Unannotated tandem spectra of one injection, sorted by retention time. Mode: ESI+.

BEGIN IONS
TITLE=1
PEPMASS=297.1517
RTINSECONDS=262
95.0847 5
97.0999 3
105.0679 5
107.0480 100
108.0529 11
121.1029 3
125.0928 3
133.0636 18
134.0699 3
137.1277 3
139.1114 3
147.0850 3
191.1096 5
239.0603 3
239.2341 5
253.0870 3
257.2431 18
257.2824 3
270.0984 3
275.2561 7
280.1328 3
295.2195 4
END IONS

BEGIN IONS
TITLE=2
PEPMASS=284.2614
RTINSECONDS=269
97.1018 9
98.1035 9
103.0761 13
111.0839 9
115.0731 9
119.0496 9
121.1003 14
133.1048 9
135.1157 11
149.1293 10
163.1472 12
215.1300 10
236.2366 28
247.1850 11
247.2405 18
248.2356 10
249.1488 11
265.2470 10
266.2473 100
267.2513 33
269.1548 9
284.2573 26
END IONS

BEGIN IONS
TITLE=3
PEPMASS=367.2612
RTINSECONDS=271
114.0560 6
125.0594 7
125.1283 7
129.0708 6
201.1236 6
202.1004 8
213.0994 6
215.1708 7
221.1565 7
224.0475 7
243.0914 6
249.1425 7
267.0942 6
305.1035 7
326.0371 6
333.2056 6
339.2096 6
349.2466 6
365.1344 100
365.1870 6
365.2284 7
367.2607 20
END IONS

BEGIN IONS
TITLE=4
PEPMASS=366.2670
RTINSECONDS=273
99.0787 73
121.1003 67
125.0793 100
133.1019 63
136.1167 63
138.0884 67
152.0988 63
182.2036 73
202.0127 63
211.0957 63
265.0995 63
305.2318 70
313.2027 80
327.1076 67
348.2601 43
349.2078 77
349.2226 53
364.1936 70
END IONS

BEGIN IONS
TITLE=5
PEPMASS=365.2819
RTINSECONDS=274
125.0939 7
126.0530 10
131.0889 7
155.0356 8
175.1403 9
191.1413 7
195.0962 14
198.0705 8
210.1205 7
234.0729 8
239.1248 8
240.2309 12
247.1256 9
262.2131 68
263.2110 13
272.1837 9
302.2244 8
307.2683 100
321.2839 12
322.2964 10
329.2399 10
362.2578 8
END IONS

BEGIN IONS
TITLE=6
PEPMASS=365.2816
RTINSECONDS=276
123.1171 12
126.0520 48
127.0796 14
137.0811 12
141.0880 12
149.1270 13
157.1469 12
202.8699 12
224.0981 13
233.1187 12
240.2309 100
241.2337 32
248.1894 12
255.2041 13
262.2103 50
263.2171 15
307.2729 83
308.2759 21
348.2289 12
362.2646 42
362.7705 18
363.2696 26
END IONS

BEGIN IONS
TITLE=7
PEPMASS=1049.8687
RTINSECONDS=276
126.0525 22
157.1020 10
223.1318 9
240.2301 68
241.2317 12
257.1866 9
262.2143 31
263.2155 20
271.0925 9
307.2708 29
343.2952 33
365.2754 78
366.2791 34
381.2366 25
399.2585 13
451.2648 9
705.5231 9
707.5627 100
708.5739 58
709.5714 22
876.1990 12
942.0701 9
END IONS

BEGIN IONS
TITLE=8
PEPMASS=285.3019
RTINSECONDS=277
87.8978 2
95.0886 2
97.0626 2
103.0774 2
103.1226 2
106.0877 2
111.0810 2
123.0421 2
136.1168 2
153.1266 3
159.1379 3
169.1540 2
206.0824 2
237.1888 3
240.2309 100
241.2361 20
242.2397 2
245.0755 2
249.1770 2
251.1996 3
270.2716 2
283.1530 2
END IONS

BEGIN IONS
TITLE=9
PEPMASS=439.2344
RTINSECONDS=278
103.0520 8
110.9750 8
130.0802 6
178.1315 6
179.0720 6
201.0617 8
207.1341 8
211.1276 7
223.9969 7
229.0087 7
248.1456 7
279.0822 7
279.1121 7
295.1811 7
303.0815 7
343.2016 7
359.2295 7
365.2307 7
423.2399 7
436.2744 11
437.2683 15
439.2286 100
END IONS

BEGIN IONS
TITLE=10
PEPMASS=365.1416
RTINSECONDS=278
105.0312 59
107.0539 68
111.1049 56
119.0699 62
121.0400 65
139.0481 65
141.0668 56
163.0711 56
173.1307 71
201.1462 59
203.0795 62
207.0970 68
210.1119 62
228.9787 62
234.9071 56
303.2831 68
323.1787 56
337.1440 68
349.2083 100
358.6683 74
363.1787 71
363.2438 62
END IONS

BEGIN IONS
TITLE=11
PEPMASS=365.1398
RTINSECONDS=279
97.0646 64
121.0434 100
128.0564 64
135.0449 58
146.0740 69
155.0257 61
156.0944 56
163.0787 64
165.0676 64
171.0936 67
184.0547 72
193.1654 58
209.1131 64
219.2142 61
247.1694 61
255.1152 61
275.2097 61
321.0804 56
332.2626 72
347.1697 56
363.2097 92
363.2447 94
END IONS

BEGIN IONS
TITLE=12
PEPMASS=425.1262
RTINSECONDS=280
116.0627 22
127.0706 21
157.1244 26
161.0917 22
175.0219 21
190.0583 24
193.1184 40
217.1995 24
249.2146 22
251.1689 21
279.2282 20
281.0984 27
345.1156 27
362.0648 22
374.2520 21
375.2686 21
378.2477 21
387.2051 23
395.0717 36
410.0934 100
416.8343 21
423.2361 54
END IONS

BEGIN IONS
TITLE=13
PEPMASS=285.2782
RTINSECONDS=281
89.0591 17
106.0872 39
109.1021 13
125.0927 14
128.0789 14
153.1254 14
167.1353 17
186.1564 16
187.1676 14
191.1766 17
192.0700 13
195.1684 14
199.0762 14
211.0813 16
211.9429 14
227.1051 14
228.2000 17
240.2318 100
241.2333 28
268.1577 14
283.1656 17
283.2640 27
END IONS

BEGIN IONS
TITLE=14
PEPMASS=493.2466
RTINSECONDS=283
107.0559 67
112.0814 52
124.0763 54
139.0738 89
143.1099 57
144.0887 52
146.0932 59
193.1212 48
205.0846 48
210.1522 87
229.0146 46
295.1894 48
333.1619 52
347.1759 72
358.9655 48
402.1542 48
421.3540 50
437.3144 48
455.1586 52
476.2794 48
491.2561 78
491.3026 100
END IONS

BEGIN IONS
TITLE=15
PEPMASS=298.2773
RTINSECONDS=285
109.1001 8
123.1149 9
125.0927 8
141.1660 10
167.1456 8
183.1065 8
219.2053 8
234.1945 9
239.2365 14
240.2312 14
247.0881 8
250.2519 14
254.2458 11
257.2475 37
258.2484 14
262.2504 8
268.2664 10
275.2560 20
276.2678 9
279.9430 8
280.2626 100
281.2679 22
END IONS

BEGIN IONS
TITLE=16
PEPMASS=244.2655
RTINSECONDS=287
95.0846 6
100.0427 5
109.1062 5
114.9728 4
120.0785 4
128.0608 7
141.0690 6
147.0729 5
158.9839 4
159.0692 5
165.1185 4
169.0659 5
181.1129 5
183.1682 5
187.1096 7
203.0311 5
207.0995 4
222.1290 4
227.1987 27
228.1986 8
235.0775 5
244.2619 100
END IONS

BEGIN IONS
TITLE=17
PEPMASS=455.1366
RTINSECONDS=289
144.0863 49
171.1325 37
173.1123 39
187.1069 39
201.1122 32
227.1979 32
241.1426 34
267.1622 37
287.1067 32
322.1642 36
329.7124 39
352.2694 37
395.2387 36
413.2698 32
419.2870 37
421.2581 37
425.0205 37
425.0837 64
429.2321 41
439.2628 37
440.1068 88
441.1125 100
END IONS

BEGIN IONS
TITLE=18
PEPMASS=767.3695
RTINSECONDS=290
107.0888 5
146.0884 6
159.1144 6
164.1544 5
217.1409 5
226.8175 7
255.1850 5
317.2231 6
334.1606 6
335.2177 100
336.2212 29
337.1028 33
337.2310 7
338.1101 8
425.0826 10
426.0870 11
455.1279 25
456.1320 11
498.5361 6
530.3002 5
638.2706 6
717.2632 5
END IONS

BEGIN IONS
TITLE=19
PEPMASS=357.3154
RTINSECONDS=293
99.0431 4
105.0308 9
105.0679 4
107.0848 4
115.0868 7
133.0952 4
135.0773 4
144.1080 3
163.0751 27
196.9976 3
209.1477 3
233.1249 4
245.0704 4
254.2459 100
255.2509 28
256.2503 5
323.1609 4
329.2076 4
341.1973 4
355.2111 4
355.2387 7
357.3123 6
END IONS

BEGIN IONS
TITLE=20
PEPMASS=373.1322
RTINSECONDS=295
127.0394 6
134.0729 3
135.0445 3
168.0039 7
177.0584 2
183.0288 10
211.0228 4
214.0591 3
227.0665 5
229.0468 6
240.2285 4
271.0609 6
273.0668 2
283.0569 5
287.0430 2
297.0772 3
299.0531 3
300.0626 6
328.0562 3
343.0777 13
358.1067 7
373.1270 100
END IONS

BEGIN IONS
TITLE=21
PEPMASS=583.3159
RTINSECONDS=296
109.0648 10
119.0850 7
133.0905 8
177.0523 10
213.0762 10
213.1197 8
215.0805 9
230.2439 8
257.1230 8
267.1884 8
274.1224 7
337.0965 9
347.0539 9
355.2313 8
376.1975 7
385.2477 8
399.2055 7
439.2668 7
574.6962 8
580.7699 12
581.3333 10
583.3084 100
END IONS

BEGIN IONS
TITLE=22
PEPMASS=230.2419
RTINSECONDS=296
111.0441 22
135.9452 22
149.0591 16
158.1029 24
163.9444 47
164.1137 22
195.1184 47
209.0355 24
212.2334 50
228.2301 26
228.2677 100
END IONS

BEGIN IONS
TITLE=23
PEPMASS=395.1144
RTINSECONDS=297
151.0927 32
187.1451 36
210.0744 33
219.1700 32
227.1800 39
239.0448 35
247.1412 36
251.0919 33
300.1404 35
309.1730 36
315.1303 44
316.1865 32
356.1348 33
359.2570 32
365.0582 64
365.1242 35
366.0697 33
373.1533 32
377.2676 100
380.0851 76
393.2223 44
393.2530 32
END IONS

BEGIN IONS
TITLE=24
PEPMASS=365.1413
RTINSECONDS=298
91.0552 22
123.0399 16
130.0439 15
135.1189 16
147.0777 17
197.1147 19
209.0772 21
210.1090 25
213.1139 16
229.1907 32
237.1153 20
247.1069 17
263.0739 17
269.1777 23
277.2253 18
285.1497 17
307.2778 20
310.2157 17
327.1542 19
347.1872 21
348.2537 100
363.1514 18
END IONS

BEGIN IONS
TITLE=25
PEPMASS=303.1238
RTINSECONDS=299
105.0658 38
111.0420 40
115.0518 36
120.0568 40
144.0172 40
155.1396 71
170.1172 38
206.0396 33
225.1738 38
226.0159 36
231.0984 38
240.2310 100
241.1767 38
244.1002 33
256.2565 36
285.2761 24
287.1204 45
295.1976 41
301.2820 29
END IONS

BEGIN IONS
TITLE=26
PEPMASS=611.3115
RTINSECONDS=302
125.0963 9
133.0824 9
159.1095 7
163.0721 7
195.0602 7
211.1450 7
213.1605 8
227.1252 9
249.1489 7
269.0996 6
276.1606 7
293.1722 7
295.1875 7
401.2102 7
402.2184 8
418.2647 7
437.1735 7
495.3057 8
541.4289 7
552.2661 7
609.3118 11
611.3026 100
END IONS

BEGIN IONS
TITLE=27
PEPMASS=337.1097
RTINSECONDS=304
111.0818 30
119.0851 34
148.0390 25
162.0952 30
173.1517 25
195.1046 29
203.1391 28
220.0570 25
237.1319 38
292.2300 29
335.2202 100
END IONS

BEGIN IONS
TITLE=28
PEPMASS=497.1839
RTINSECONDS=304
99.0807 5
109.0648 5
117.0888 5
127.9912 5
135.1165 5
145.1024 5
151.0292 5
171.1171 6
177.1589 5
249.1362 5
256.1610 7
261.1523 5
291.1908 6
294.1567 6
305.2458 5
317.1028 5
357.2050 5
395.2706 5
413.2539 5
454.3447 5
495.2798 5
497.1782 100
END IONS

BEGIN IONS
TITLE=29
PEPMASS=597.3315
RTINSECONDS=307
127.0795 3
145.0473 4
146.0966 4
149.1343 4
165.0497 3
207.7868 5
217.0061 4
227.1260 5
274.0696 4
277.1425 4
335.1826 5
353.2404 4
370.2310 4
379.1143 3
414.1717 3
465.3010 5
560.3422 4
561.3857 4
563.3470 5
589.8507 4
595.3459 14
597.3230 100
END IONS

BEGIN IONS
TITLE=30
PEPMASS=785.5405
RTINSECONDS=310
211.2039 1
268.2627 100
269.2657 12
270.2693 1
371.3262 57
372.3284 14
373.3310 1
END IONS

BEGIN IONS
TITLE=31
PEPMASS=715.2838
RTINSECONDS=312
117.0326 26
137.0585 23
138.0627 10
145.0272 51
146.0291 9
149.0602 8
175.0745 10
177.0533 100
178.0566 18
189.0916 7
221.1553 6
227.1350 11
247.0585 11
269.2559 7
295.1347 15
296.1328 8
327.1589 23
328.1637 10
353.1023 8
437.1974 9
438.1880 6
713.3064 8
END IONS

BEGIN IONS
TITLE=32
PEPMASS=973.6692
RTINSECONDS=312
130.0710 5
256.1546 6
258.1631 5
261.0493 5
266.1494 5
268.2625 100
269.2662 16
291.0652 5
299.1664 5
338.1996 5
339.1765 5
345.0713 5
360.2210 7
363.2309 5
371.3251 49
372.3292 13
437.1934 11
557.3315 7
561.3281 6
563.3510 7
657.8825 5
715.4327 5
END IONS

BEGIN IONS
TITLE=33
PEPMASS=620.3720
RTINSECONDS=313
89.0590 9
125.0932 11
189.1139 9
227.1250 22
298.1734 9
325.1750 10
337.1036 10
392.2642 9
397.2215 48
398.2255 13
401.2241 11
415.2304 100
416.2335 30
417.2222 10
549.2953 11
567.3154 35
568.3167 14
585.3280 32
586.3275 44
587.3316 10
603.3312 12
618.3508 12
END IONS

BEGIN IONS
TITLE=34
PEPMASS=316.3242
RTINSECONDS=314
105.0312 4
106.0840 2
126.1378 2
127.1109 2
137.0950 2
139.0714 2
146.0884 2
149.0587 20
150.0628 2
160.1217 2
174.1183 2
241.1520 2
250.0911 2
261.2207 2
268.2630 2
269.2672 5
270.2813 2
279.2314 2
281.2585 2
307.7100 2
314.3241 11
316.3197 100
END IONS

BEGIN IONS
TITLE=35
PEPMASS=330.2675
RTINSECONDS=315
109.1012 7
128.9850 7
137.0973 9
139.1087 9
141.1329 7
145.1168 7
149.0598 33
153.1304 7
155.1063 9
189.1522 7
194.1614 7
203.1814 8
253.0078 7
259.2056 9
267.1234 8
268.2610 100
269.2643 32
277.2115 15
286.1543 8
295.2226 28
313.2414 7
328.3494 12
END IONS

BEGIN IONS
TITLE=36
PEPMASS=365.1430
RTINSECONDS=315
96.0487 52
119.0881 30
121.0981 50
140.0767 44
153.0861 42
155.1074 38
172.0728 42
200.0423 40
220.1099 38
231.0651 42
266.2305 44
275.2021 100
276.1934 44
277.1690 38
297.1478 42
297.1821 58
324.1801 44
345.2339 38
349.1718 50
363.1463 30
363.2511 36
END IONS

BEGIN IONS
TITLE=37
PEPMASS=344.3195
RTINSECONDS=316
105.0321 32
106.0677 12
123.0683 8
136.0727 8
163.0753 60
164.0765 17
203.1390 7
237.2179 7
240.2308 29
241.2336 12
242.2438 8
254.1539 8
273.1818 8
278.2827 18
279.2857 11
289.2129 7
291.2631 11
308.2927 100
309.2950 26
326.3032 17
327.3046 14
336.1917 8
END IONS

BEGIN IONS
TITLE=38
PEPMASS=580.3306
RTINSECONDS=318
123.0796 6
184.0789 6
193.0631 7
199.1238 6
211.0956 7
235.0806 6
258.1216 6
267.1536 8
335.2176 100
336.2192 39
337.1043 98
337.2243 16
338.1046 24
339.1041 10
339.2094 6
369.2882 6
427.2204 6
541.3619 8
542.3705 7
559.3525 6
577.3369 15
578.3409 9
END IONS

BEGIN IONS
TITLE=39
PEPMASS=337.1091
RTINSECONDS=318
125.0971 5
141.0880 5
147.1138 6
152.1135 5
215.1386 5
289.1829 4
291.1873 6
300.1954 6
317.1894 7
335.2190 100
END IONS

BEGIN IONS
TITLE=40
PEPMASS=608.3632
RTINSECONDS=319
97.0959 7
115.0513 7
119.0481 7
181.1210 7
233.1581 7
239.0755 7
244.2275 9
333.2055 7
365.1344 100
365.1796 6
366.1378 30
401.2457 9
402.2579 7
471.2467 6
485.8295 6
512.9551 7
523.2994 6
579.2518 7
605.3072 9
605.3668 12
605.4067 7
606.4152 11
END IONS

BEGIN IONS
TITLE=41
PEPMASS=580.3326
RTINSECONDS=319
131.0871 9
223.1466 9
251.8107 9
293.8430 10
335.2175 48
336.2229 10
337.1028 100
337.2317 14
338.1058 11
338.2131 8
339.2479 10
339.3303 8
361.1801 9
361.2065 8
431.2035 9
461.7654 9
527.3193 8
541.3654 16
572.9147 10
577.2939 9
577.3593 18
578.3260 13
END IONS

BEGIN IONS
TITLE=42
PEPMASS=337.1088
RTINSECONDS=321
105.0332 8
109.0627 7
143.0859 8
149.1344 8
151.1099 8
153.0197 9
184.0547 7
195.1018 7
197.0143 7
199.0314 9
212.0675 7
221.1229 8
223.1349 8
246.2420 9
259.1737 7
299.1494 8
305.1615 8
306.2054 8
319.2236 8
330.2039 10
335.2172 100
335.2780 7
END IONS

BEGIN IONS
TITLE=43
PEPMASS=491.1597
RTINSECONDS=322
105.0320 11
149.0591 22
150.0619 4
160.9898 3
197.0082 3
249.0415 4
267.0543 6
280.7021 2
285.0617 6
321.2623 2
333.8665 2
334.0955 100
335.0968 12
345.0684 2
353.0597 2
371.0822 4
372.0811 6
389.0917 2
390.0963 3
475.1072 18
476.1062 8
477.2937 2
END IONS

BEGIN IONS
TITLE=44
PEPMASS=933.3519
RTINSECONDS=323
149.0582 6
160.9899 7
179.0004 5
197.0095 4
249.0412 7
267.0523 13
285.0644 4
309.0397 6
327.0535 6
345.0645 6
347.0126 3
371.0776 20
389.0878 9
451.0370 13
452.0393 4
469.0475 26
470.0493 7
619.2236 100
620.2266 28
621.2242 8
637.2339 7
638.2270 3
END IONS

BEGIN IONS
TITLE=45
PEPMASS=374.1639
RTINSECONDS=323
105.0326 17
106.0366 3
149.0589 100
150.0626 12
283.2794 1
315.1210 2
END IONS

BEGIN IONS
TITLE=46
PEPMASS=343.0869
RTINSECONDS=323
105.0324 100
106.0368 27
120.1025 13
140.0744 15
149.0594 72
150.0625 21
151.1049 16
157.1070 13
163.0731 73
164.0790 28
165.1008 19
176.9959 18
195.9691 13
220.9891 20
227.0063 13
247.0069 14
265.0086 20
267.0145 23
283.0239 32
291.0347 13
341.2166 15
343.0818 66
END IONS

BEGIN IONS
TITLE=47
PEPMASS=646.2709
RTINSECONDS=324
105.0329 6
149.0594 38
150.0617 6
315.1216 21
316.1221 5
332.1468 5
337.1039 100
END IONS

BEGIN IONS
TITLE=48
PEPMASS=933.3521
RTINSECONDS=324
149.0597 29
205.0141 11
249.0403 8
267.0512 20
329.0052 11
337.1011 14
345.0660 14
346.0654 16
365.0204 18
371.0785 29
372.0848 10
389.0916 23
451.0350 16
469.0489 58
470.0501 15
471.0628 12
600.0780 9
619.2231 100
620.2283 38
621.2217 17
637.2308 13
695.9338 10
END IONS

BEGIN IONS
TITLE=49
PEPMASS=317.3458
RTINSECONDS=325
105.0324 25
106.0357 2
149.0589 100
150.0623 9
151.0634 2
250.1067 1
END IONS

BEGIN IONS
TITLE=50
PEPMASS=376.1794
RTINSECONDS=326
95.0459 3
105.0322 19
106.0346 12
112.0856 5
137.1299 3
149.0592 100
150.0639 19
151.0673 4
151.1098 3
153.0934 3
155.1420 4
156.1391 4
174.1392 3
186.9356 3
187.1477 3
255.2279 4
295.2214 3
319.2234 3
321.2085 3
340.1951 4
343.2607 4
365.8538 3
END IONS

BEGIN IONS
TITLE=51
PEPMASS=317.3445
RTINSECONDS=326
105.0326 17
106.0362 6
109.0958 1
127.1445 1
128.9172 1
139.1089 1
142.1740 1
149.0586 100
149.0970 1
150.0613 13
151.0633 2
152.0693 2
155.1048 1
165.1314 1
181.1557 1
213.1602 1
221.2262 1
232.1876 1
283.2491 1
298.3057 3
299.2641 1
314.2133 1
END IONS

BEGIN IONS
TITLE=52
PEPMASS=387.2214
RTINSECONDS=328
107.0501 8
117.0698 7
121.0981 7
129.0695 7
133.0644 8
135.0790 10
145.0649 6
145.0982 8
146.0715 7
147.0776 12
158.0748 10
173.0943 23
191.1056 100
192.1104 6
201.1484 7
237.1457 37
238.1492 11
245.1314 8
323.1164 14
341.1268 10
359.1374 9
371.1833 16
END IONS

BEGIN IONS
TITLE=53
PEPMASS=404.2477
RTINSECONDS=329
105.0707 6
107.0473 11
113.9647 9
135.0794 28
161.0921 6
163.0742 6
173.1015 6
191.1048 82
193.9221 8
205.0419 6
214.9376 7
218.1058 7
229.9453 8
237.1473 100
238.1505 22
260.1700 6
261.1683 6
273.1817 6
300.1630 14
359.1201 6
381.1184 8
382.1575 7
END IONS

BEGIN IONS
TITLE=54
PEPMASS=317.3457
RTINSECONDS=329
105.0322 26
106.0368 9
109.1011 4
123.1193 3
125.0946 3
126.1423 3
133.0997 5
137.1323 7
140.0603 3
141.1258 4
147.1091 4
149.0587 100
150.0608 21
151.0637 5
151.1441 4
171.0988 4
194.1725 4
212.1977 4
218.1146 5
223.0592 4
245.1886 4
263.2342 5
END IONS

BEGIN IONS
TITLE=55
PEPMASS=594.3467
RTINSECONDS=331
123.1174 6
123.1634 7
139.1089 8
166.0754 7
183.0983 8
197.0532 6
265.1675 9
280.2191 7
311.1241 56
312.1331 19
313.1343 8
316.9363 7
327.1159 8
335.2193 19
336.2201 7
337.1036 100
337.2270 7
338.1064 36
340.1144 7
428.1373 8
466.8074 7
567.4267 7
END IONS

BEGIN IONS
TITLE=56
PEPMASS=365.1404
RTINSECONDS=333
105.0739 6
106.0339 7
109.0668 8
138.9261 7
139.0738 7
151.1147 7
158.0829 6
159.1245 7
223.9998 9
245.1200 7
251.0982 7
285.1798 8
305.1125 8
313.1852 7
323.1227 12
329.2534 7
342.1255 6
343.1609 6
348.2488 9
349.2015 7
359.1411 15
365.1357 100
END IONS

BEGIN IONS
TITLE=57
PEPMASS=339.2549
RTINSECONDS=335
95.0827 8
98.9698 8
107.0477 10
118.9440 7
123.1149 12
141.9638 7
157.9729 7
168.0876 8
178.0995 7
192.1112 7
212.0847 7
213.0848 7
218.0235 8
222.1617 7
230.0960 8
237.1427 7
243.1257 8
268.1120 8
311.1933 7
322.2392 8
330.1639 7
337.1028 100
END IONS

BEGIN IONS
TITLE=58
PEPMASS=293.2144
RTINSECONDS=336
94.0773 23
107.0827 22
137.0834 20
147.0761 20
149.1343 20
151.1116 100
161.0892 20
165.1271 30
171.1248 20
177.1245 49
185.1270 22
206.1223 21
223.1322 38
224.1350 29
241.1921 21
247.2035 33
249.1016 23
250.1194 23
271.9312 30
275.1965 39
276.0877 23
277.2114 51
END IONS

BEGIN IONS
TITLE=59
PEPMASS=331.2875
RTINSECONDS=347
91.0570 9
105.0326 26
110.1053 7
133.1019 8
148.8697 10
149.0576 100
150.0632 7
155.1172 7
159.0717 7
195.0405 7
219.2170 9
235.2025 7
239.2261 9
240.2450 9
245.1604 9
268.2591 16
278.1196 7
293.2127 9
297.2471 9
314.1604 7
314.2767 7
315.2925 10
END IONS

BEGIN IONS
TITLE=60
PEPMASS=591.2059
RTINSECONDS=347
109.0979 3
139.1088 3
144.0743 4
163.0736 4
164.0753 5
185.1376 4
208.1393 3
227.1998 6
228.1983 3
236.1272 4
239.1460 3
253.1784 3
296.2332 3
307.0928 100
308.0948 16
309.1034 6
328.2374 3
337.1070 6
397.2371 3
399.2327 5
589.3057 4
589.3987 3
END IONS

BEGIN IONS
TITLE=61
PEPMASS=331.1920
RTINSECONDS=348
91.0532 8
105.0328 29
119.0805 7
135.1187 8
149.0582 100
150.0607 7
163.0770 9
169.1227 7
173.9948 7
197.0140 9
203.0509 7
207.0279 8
239.1214 7
245.1011 9
255.2261 7
277.1720 7
277.2184 7
289.1477 10
295.2280 8
329.0822 14
329.1758 12
329.3116 8
END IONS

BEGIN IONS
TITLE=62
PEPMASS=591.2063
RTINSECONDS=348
91.0533 3
95.0847 3
98.9817 3
105.0336 3
106.0401 3
163.0738 8
177.1086 3
205.1444 3
227.2001 12
228.2000 6
265.1610 3
265.2031 3
287.9159 3
307.0934 100
308.0965 21
309.0972 8
367.1823 3
397.2295 3
536.3516 3
588.3593 3
589.3664 6
589.4056 3
END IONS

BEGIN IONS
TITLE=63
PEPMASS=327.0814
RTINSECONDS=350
104.0778 11
111.0839 13
126.0686 10
137.1323 11
151.0708 10
163.0864 10
165.0523 10
192.1803 12
201.1865 18
203.1164 11
233.0328 10
233.2038 10
247.2007 18
267.2662 25
268.2758 10
279.1520 11
284.2977 12
285.2790 100
286.2802 20
293.2118 16
303.2851 21
310.3244 12
END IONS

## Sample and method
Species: Homo sapiens
Instrument: maXis
Material: skin swab
Title: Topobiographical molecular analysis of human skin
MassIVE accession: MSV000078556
